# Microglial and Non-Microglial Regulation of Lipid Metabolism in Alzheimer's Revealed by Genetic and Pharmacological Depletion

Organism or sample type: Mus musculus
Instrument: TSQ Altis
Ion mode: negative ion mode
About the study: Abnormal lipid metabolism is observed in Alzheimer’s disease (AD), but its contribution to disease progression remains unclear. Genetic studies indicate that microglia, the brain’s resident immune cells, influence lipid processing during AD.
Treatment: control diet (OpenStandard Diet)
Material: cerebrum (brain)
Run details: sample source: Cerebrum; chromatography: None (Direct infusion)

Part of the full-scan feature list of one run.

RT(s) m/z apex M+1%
29 660.5 3.6e4 -
29 870.5 3.2e4 -
29 879.6 3.1e4 -
29 662.5 2.6e4 -
29 946.8 2.5e4 -
29 856.6 2.5e4 -
29 633.1 2.4e4 -
29 707.4 2.3e4 -
29 625.5 1.9e4 -
30 787.4 3.8e4 -
30 770.3 2.7e4 -
30 967.5 2.7e4 83
30 616.5 2.6e4 -
30 830.1 2.5e4 -
30 629.9 2.3e4 -
30 894.3 1.6e4 -
30 993.0 1.5e4 -
30 928.1 1.2e4 -
31 659.4 3.7e4 -
31 666.4 2.9e4 -
31 627.2 2.7e4 -
31 973.5 2.7e4 -
31 992.4 2.6e4 -
31 976.8 2.4e4 -
31 652.6 3.4e4 -
31 711.5 3.1e4 -
31 703.6 2.9e4 -
31 913.7 2.9e4 -
31 649.9 2.7e4 -
31 895.1 2.1e4 -
31 692.7 2.0e4 -
31 989.7 2.0e4 -
31 680.3 1.8e4 -
31 966.9 1.6e4 -
31 940.2 1.6e4 -
32 914.7 3.5e4 -
32 705.7 3.3e4 -
32 996.4 2.3e4 -
32 955.6 2.1e4 -
32 654.0 1.4e4 -
32 900.9 1.4e4 -
33 676.3 4.1e4 -
33 649.2 3.7e4 -
33 986.6 3.0e4 -
33 945.6 2.9e4 -
33 961.6 2.5e4 -
33 937.5 2.4e4 -
33 963.9 2.3e4 -
33 626.3 2.2e4 -
34 737.6 4.1e4 -
34 916.7 3.6e4 -
34 657.4 3.6e4 -
34 909.6 3.0e4 -
34 998.5 2.8e4 70
34 633.5 2.6e4 -
34 630.4 2.3e4 -
34 990.6 2.0e4 -
35 756.6 7.4e4 -
35 928.6 3.4e4 -
35 612.4 3.2e4 -
35 957.6 1.9e4 -
35 892.5 3.3e4 91
35 895.6 2.9e4 -
35 975.3 2.9e4 -
35 943.2 2.6e4 82
35 924.5 2.4e4 -
35 954.6 1.9e4 -
35 942.1 1.8e4 -
36 934.6 2.6e4 -
36 698.2 2.6e4 -
36 634.4 2.0e4 -
37 812.6 5.2e4 -
37 718.5 3.7e4 -
37 602.3 3.2e4 -
37 668.9 3.1e4 -
37 974.7 2.7e4 -
37 958.4 2.3e4 -
37 676.8 2.2e4 -
38 810.3 4.1e4 -
38 897.5 3.8e4 -
38 623.4 3.5e4 -
38 881.0 3.0e4 -
38 987.9 2.8e4 -
38 640.0 2.5e4 -
38 868.9 2.4e4 -
38 949.4 2.3e4 -
38 961.1 2.1e4 -
38 677.7 2.0e4 -
39 784.4 4.2e4 79
39 830.9 4.0e4 -
39 941.3 3.6e4 62
39 869.8 3.1e4 -
39 940.7 3.1e4 -
39 627.4 3.1e4 -
39 964.8 2.6e4 -
39 871.7 2.4e4 -
39 955.9 2.1e4 -
39 946.4 2.0e4 -
39 981.0 1.8e4 -
39 813.1 4.5e4 -
